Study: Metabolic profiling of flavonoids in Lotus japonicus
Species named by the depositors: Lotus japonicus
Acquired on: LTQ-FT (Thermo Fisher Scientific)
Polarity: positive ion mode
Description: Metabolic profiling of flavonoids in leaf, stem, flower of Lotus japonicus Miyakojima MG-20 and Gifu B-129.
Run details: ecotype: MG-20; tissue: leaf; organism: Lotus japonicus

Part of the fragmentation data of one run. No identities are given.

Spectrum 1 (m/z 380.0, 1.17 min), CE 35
312.0; 999
311.1; 528
310.1; 250
313.1; 112

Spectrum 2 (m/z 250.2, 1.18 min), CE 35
173.1; 999
114.9; 335
174.2; 127
117.0; 119
175.0; 66
101.0; 61
231.0; 51
116.1; 23

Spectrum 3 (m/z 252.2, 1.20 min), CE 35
207.1; 999
208.1; 100
195.1; 23

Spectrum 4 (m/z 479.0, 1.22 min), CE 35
438.0; 999
439.0; 174
455.5; 130
454.8; 30
456.5; 21

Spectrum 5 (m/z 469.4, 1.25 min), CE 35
235.2; 999
425.0; 172
428.9; 162
451.0; 112
297.2; 112
427.9; 102
237.1; 89
426.8; 78
423.9; 61
423.0; 61
313.3; 54
421.9; 46
452.1; 41
441.8; 39

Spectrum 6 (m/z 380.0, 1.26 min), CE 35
312.0; 999
311.0; 434
310.1; 263
312.9; 133

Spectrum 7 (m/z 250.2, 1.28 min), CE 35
173.0; 999
115.0; 316
117.0; 122
174.0; 90
175.0; 79
101.0; 54
231.0; 48
116.0; 31

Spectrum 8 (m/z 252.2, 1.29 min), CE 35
207.0; 999
208.1; 112
175.0; 21

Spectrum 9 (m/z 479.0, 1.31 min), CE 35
437.9; 999
438.9; 182
455.5; 152
456.5; 20

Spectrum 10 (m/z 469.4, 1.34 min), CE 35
235.2; 999
428.9; 230
425.2; 149
297.1; 139
427.8; 113
451.0; 88
422.8; 87
427.0; 61
424.1; 53
237.2; 46
233.2; 40
430.0; 39
333.1; 35
434.7; 33

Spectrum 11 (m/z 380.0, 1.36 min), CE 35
312.0; 999
311.0; 438
310.0; 223
313.0; 127

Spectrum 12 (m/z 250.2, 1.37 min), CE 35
173.0; 999
115.0; 323
117.1; 124
173.9; 97
231.0; 68
175.0; 59
101.0; 55
116.0; 28
133.0; 22

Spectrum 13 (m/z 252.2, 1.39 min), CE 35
207.1; 999
208.2; 89

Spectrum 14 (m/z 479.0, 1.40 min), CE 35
438.0; 999
439.0; 172
455.6; 138
454.8; 28

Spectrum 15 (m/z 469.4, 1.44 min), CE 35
235.3; 999
428.7; 367
297.1; 209
427.7; 173
422.4; 171
425.1; 168
451.1; 123
426.8; 122
452.0; 117
433.0; 83
237.2; 82
424.2; 75
442.8; 74
441.8; 70

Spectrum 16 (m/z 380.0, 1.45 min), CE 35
312.0; 999
311.0; 422
310.0; 352
313.1; 106

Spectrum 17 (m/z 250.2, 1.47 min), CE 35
173.0; 999
115.0; 302
117.1; 136
174.1; 91
175.0; 85
101.0; 51
230.9; 38
116.0; 21

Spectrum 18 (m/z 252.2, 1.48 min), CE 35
207.0; 999
208.1; 111

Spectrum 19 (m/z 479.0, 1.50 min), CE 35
437.9; 999
438.9; 162
455.6; 144

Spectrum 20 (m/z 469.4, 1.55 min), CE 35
235.2; 999
428.9; 219
425.1; 194
297.0; 177
428.0; 131
423.9; 107
427.2; 98
422.1; 75
450.9; 73
450.1; 70
237.1; 69
451.7; 47
423.0; 44
447.9; 42

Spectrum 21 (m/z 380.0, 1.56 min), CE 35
312.0; 999
311.0; 414
310.0; 287
312.9; 110

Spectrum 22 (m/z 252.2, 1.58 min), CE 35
207.1; 999
208.2; 112
175.1; 23

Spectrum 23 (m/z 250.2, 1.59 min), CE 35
173.0; 999
115.0; 328
117.1; 125
174.0; 116
175.0; 94
101.0; 63
231.1; 41
116.0; 29

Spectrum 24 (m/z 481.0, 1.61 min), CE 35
440.0; 999
438.0; 245
439.2; 183
441.0; 150
457.6; 124
457.0; 64
455.7; 39

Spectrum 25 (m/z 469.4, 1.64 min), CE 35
235.2; 999
297.1; 473
425.1; 459
426.8; 359
428.8; 353
427.9; 352
237.1; 222
424.1; 192
233.3; 179
450.9; 168
451.8; 165
445.6; 159
452.8; 146
397.0; 132

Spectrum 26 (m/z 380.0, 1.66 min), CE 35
312.0; 999
311.0; 421
310.0; 215
313.0; 140

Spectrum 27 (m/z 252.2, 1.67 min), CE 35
207.1; 999
208.1; 93

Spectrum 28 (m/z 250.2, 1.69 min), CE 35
173.0; 999
115.0; 306
174.1; 117
117.0; 93
175.1; 65
101.1; 46
231.0; 39

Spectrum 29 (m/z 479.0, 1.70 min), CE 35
437.9; 999
438.9; 164
455.5; 137

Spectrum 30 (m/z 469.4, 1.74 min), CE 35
235.2; 999
428.9; 747
297.1; 514
427.3; 400
425.1; 382
237.0; 292
423.1; 289
428.0; 263
424.1; 260
422.1; 217
233.2; 211
451.0; 197
452.0; 162
447.9; 129

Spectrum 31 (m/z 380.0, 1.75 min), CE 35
312.0; 999
311.0; 426
310.0; 245
313.0; 152

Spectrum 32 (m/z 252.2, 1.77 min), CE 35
207.1; 999
208.2; 113

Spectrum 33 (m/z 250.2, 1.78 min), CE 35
173.0; 999
115.0; 277
117.1; 104
174.1; 73
175.0; 65
101.1; 61
231.0; 45

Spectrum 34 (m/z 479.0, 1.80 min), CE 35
437.9; 999
438.9; 183
455.6; 124
454.9; 30

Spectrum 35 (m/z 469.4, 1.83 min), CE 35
235.2; 999
428.9; 324
427.8; 188
297.2; 147
425.1; 110
237.1; 99
424.0; 93
445.6; 89
422.9; 76
451.0; 62
421.8; 61
233.2; 43
397.2; 37
433.8; 36

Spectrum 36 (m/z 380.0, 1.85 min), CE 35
311.9; 999
310.9; 406
309.9; 209
313.0; 105

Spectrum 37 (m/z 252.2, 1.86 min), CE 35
207.1; 999
208.1; 127
175.2; 23

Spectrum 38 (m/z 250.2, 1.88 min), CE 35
173.0; 999
115.0; 300
117.1; 122
174.0; 103
230.9; 60
175.0; 59
101.1; 53
116.2; 22

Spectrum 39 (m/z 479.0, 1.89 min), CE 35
438.0; 999
455.6; 144
439.1; 141

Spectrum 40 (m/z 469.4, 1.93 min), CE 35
235.2; 999
427.9; 181
428.8; 181
297.3; 135
425.1; 122
426.9; 69
429.9; 69
237.1; 63
450.0; 60
422.0; 58
312.7; 56
424.0; 55
422.9; 52
445.6; 51

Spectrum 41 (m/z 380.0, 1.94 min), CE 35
312.0; 999
310.9; 387
310.0; 210
313.0; 129

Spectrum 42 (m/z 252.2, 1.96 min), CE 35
207.1; 999
208.2; 102

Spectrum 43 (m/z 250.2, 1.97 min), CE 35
173.0; 999
115.0; 280
117.1; 121
174.0; 101
175.0; 68
230.9; 56
101.0; 51
116.2; 27

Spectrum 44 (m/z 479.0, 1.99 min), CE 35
438.0; 999
438.9; 168
455.5; 150

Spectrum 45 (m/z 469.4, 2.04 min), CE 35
235.2; 999
428.8; 216
425.1; 183
427.7; 146
297.2; 135
426.7; 128
422.9; 104
237.1; 86
423.9; 83
314.8; 68
412.4; 50
451.4; 49
381.8; 45
450.5; 45

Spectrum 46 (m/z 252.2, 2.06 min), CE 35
207.1; 999
208.2; 84

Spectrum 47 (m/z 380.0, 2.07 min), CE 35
311.9; 999
310.9; 406
310.0; 166
313.0; 115

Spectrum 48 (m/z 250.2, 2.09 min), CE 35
173.0; 999
115.0; 326
117.0; 105
174.0; 97
175.0; 80
101.0; 53
231.0; 38
133.0; 25
116.0; 21

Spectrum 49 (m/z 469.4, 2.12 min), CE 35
235.2; 999
428.8; 227
297.0; 186
427.7; 179
237.2; 103
425.0; 99
423.9; 94
422.9; 73
451.1; 68
450.2; 51
445.7; 49
233.3; 44
426.8; 38
400.0; 37

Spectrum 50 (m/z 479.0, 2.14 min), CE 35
437.9; 999
438.9; 169
455.6; 141
454.7; 23

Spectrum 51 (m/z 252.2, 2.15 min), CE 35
207.1; 999
208.2; 81
175.1; 20

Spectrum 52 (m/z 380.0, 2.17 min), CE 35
312.0; 999
311.0; 470
310.0; 202
313.1; 103

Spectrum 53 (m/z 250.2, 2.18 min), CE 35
173.0; 999
115.0; 349
117.0; 112
174.0; 100
175.0; 73
101.1; 59
231.0; 56
116.2; 26

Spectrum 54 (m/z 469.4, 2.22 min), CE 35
235.3; 999
428.7; 176
425.1; 159
297.2; 133
427.0; 105
427.8; 101
237.1; 85
446.8; 65
451.3; 65
424.1; 56
423.1; 50
446.0; 47
442.4; 46
452.0; 43

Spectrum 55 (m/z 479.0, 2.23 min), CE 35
437.9; 999
439.0; 159
455.6; 120
454.9; 30
456.6; 23

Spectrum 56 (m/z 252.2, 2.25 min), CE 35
207.1; 999
208.2; 114
175.1; 21

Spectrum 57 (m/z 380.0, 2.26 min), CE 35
311.9; 999
311.0; 377
310.0; 149
313.0; 124

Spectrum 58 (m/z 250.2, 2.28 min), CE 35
173.0; 999
115.0; 307
117.0; 105
174.1; 89
175.0; 66
230.9; 55
101.1; 53
116.0; 23

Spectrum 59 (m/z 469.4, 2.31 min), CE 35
235.2; 999
297.1; 335
428.9; 261
427.8; 213
451.0; 199
425.0; 196
426.8; 195
424.0; 181
237.2; 160
233.2; 159
422.9; 110
442.6; 94
413.3; 86
446.9; 78

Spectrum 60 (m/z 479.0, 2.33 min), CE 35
438.0; 999
439.0; 146
455.6; 114
455.0; 35
456.6; 21

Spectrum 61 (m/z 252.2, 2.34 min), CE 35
207.1; 999
208.1; 92

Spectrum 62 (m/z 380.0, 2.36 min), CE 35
311.9; 999
311.0; 427
310.0; 157
313.0; 140

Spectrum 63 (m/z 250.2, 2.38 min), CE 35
173.0; 999
114.9; 332
117.0; 139
174.0; 106
175.0; 86
101.1; 56
230.9; 51
115.9; 21

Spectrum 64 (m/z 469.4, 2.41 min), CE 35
235.2; 999
428.9; 153
297.2; 130
427.9; 107
426.9; 73
423.0; 68
451.6; 63
425.5; 59
424.0; 44
424.8; 44
429.8; 43
459.0; 41
233.2; 41
445.7; 39

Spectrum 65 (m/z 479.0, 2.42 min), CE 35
437.9; 999
439.0; 156
455.6; 138
456.6; 21

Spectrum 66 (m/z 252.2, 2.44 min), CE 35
207.1; 999
208.1; 119

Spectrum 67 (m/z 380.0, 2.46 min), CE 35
311.9; 999
311.0; 406
312.9; 137
310.0; 137

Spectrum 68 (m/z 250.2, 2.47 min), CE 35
173.0; 999
115.0; 331
117.0; 122
174.0; 92
174.9; 78
101.0; 71
230.9; 46
116.0; 21

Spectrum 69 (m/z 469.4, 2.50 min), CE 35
235.2; 999
427.8; 144
297.1; 125
428.8; 106
237.1; 87
423.9; 71
450.1; 69
425.1; 61
233.3; 54
422.9; 51
451.0; 40
314.7; 37
427.1; 36
449.1; 36

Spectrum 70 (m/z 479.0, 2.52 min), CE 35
438.0; 999
439.0; 175
455.5; 142

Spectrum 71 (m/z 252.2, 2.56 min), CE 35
207.1; 999
208.2; 99
195.1; 21
174.2; 21

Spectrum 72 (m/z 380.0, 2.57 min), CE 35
311.9; 999
310.9; 461
309.9; 235
313.0; 129

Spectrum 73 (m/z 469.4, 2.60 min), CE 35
235.3; 999
428.9; 321
427.9; 315
297.1; 273
425.1; 200
237.0; 179
421.9; 149
426.9; 135
423.0; 117
445.8; 99
446.8; 75
424.0; 72
233.2; 61
439.7; 56

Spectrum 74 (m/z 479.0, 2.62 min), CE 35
438.0; 999
439.0; 158
455.6; 127
454.9; 31

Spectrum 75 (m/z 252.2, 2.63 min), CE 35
207.0; 999
208.0; 102
175.0; 21

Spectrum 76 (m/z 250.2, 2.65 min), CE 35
173.0; 999
114.9; 298
174.0; 123
117.0; 109
175.0; 83
101.0; 75
231.0; 54
116.1; 25

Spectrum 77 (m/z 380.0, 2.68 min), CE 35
311.9; 999
310.9; 396
310.0; 288
312.9; 131

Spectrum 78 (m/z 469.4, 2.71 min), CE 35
235.3; 999
428.9; 342
297.0; 331
237.2; 267
423.0; 165
451.0; 165
428.0; 143
426.9; 125
424.0; 118
233.1; 116
446.5; 112
425.1; 83
355.0; 72
449.9; 59

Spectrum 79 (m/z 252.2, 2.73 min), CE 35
207.0; 999
208.1; 134
175.2; 24

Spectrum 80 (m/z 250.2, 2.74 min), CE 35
173.0; 999
114.9; 293
174.1; 123
117.0; 119
175.0; 64
101.0; 63
231.0; 45
115.8; 21

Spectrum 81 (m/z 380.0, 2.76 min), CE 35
312.0; 999
311.0; 398
310.0; 197
313.1; 119

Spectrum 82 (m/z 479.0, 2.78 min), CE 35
438.0; 999
439.0; 149
455.5; 139

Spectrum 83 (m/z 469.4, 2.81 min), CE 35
235.2; 999
428.9; 117
427.9; 108
233.3; 92
451.3; 90
297.1; 86
423.9; 84
237.1; 81
448.7; 72
423.1; 71
424.9; 53
422.0; 39
427.0; 37
446.4; 34

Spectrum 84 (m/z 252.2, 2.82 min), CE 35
207.1; 999
208.1; 92

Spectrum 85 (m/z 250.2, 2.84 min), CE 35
173.0; 999
115.0; 299
117.0; 115
174.1; 104
175.0; 69
100.9; 62
231.0; 44
116.0; 25
133.0; 21

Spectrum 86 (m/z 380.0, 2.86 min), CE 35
311.9; 999
311.0; 395
310.0; 198
313.1; 110

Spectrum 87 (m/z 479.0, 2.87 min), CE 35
437.9; 999
438.9; 181
455.7; 121
455.0; 38

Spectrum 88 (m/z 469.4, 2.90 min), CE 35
235.2; 999
428.8; 269
297.2; 266
427.7; 180
237.1; 169
233.3; 134
426.9; 72
422.9; 69
424.0; 64
446.6; 60
421.9; 55
451.7; 52
425.3; 42
452.7; 41

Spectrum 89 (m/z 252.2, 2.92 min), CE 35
207.1; 999
208.1; 110

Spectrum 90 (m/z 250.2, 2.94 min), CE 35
173.0; 999
115.0; 299
117.1; 123
174.2; 100
175.0; 77
230.9; 70
101.1; 59
116.2; 24

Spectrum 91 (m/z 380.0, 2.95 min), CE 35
312.0; 999
311.1; 572
310.0; 225
313.0; 119
